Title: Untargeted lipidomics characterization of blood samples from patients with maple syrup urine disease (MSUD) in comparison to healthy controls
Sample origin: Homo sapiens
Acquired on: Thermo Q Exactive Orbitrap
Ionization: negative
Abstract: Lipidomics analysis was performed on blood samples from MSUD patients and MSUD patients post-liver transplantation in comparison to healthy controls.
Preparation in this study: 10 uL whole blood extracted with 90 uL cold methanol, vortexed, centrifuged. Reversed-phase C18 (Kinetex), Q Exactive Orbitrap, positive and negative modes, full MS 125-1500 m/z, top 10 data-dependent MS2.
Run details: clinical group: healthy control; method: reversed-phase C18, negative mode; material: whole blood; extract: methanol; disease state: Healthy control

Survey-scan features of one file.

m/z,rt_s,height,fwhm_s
544.3046,99,1.3e5,12
255.1968,99,9.4e4,4
480.3105,99,9.2e4,4
925.4634,99,5.5e4,3
238.9126,99,3.3e4,66
525.3257,99,3.0e4,3
741.8195,99,3.0e4,6
540.2947,99,2.6e4,3
743.8319,99,2.2e4,14
580.3620,99,2.1e4,6
569.2728,99,2.0e4,4
538.2788,99,1.8e4,2
999.4992,99,1.6e4,2
755.8340,99,1.4e4,11
202.9869,99,1.1e4,35
171.0766,99,9.6e3,3
283.1916,99,8.7e3,7
514.2574,100,4.6e4,4
570.3219,100,1.9e4,6
520.3046,100,1.8e4,3
983.5057,100,1.7e4,3
201.0614,100,1.3e4,62
306.2522,100,9.6e3,6
317.2123,101,1.1e5,3
279.1637,101,6.7e4,4
913.4248,101,5.9e4,3
479.2836,101,5.5e4,3
315.0752,101,4.3e4,3
428.8740,101,2.3e4,15
298.0469,101,2.1e4,3
981.4896,101,1.5e4,3
719.8219,101,1.3e4,13
309.2803,101,1.3e4,56
488.8956,101,1.2e4,4
182.5091,101,9.9e3,3
529.7299,101,8.3e4,3
314.0779,101,6.8e4,3
345.2438,101,4.6e4,5
319.2640,101,1.9e4,2
299.0443,101,1.9e4,4
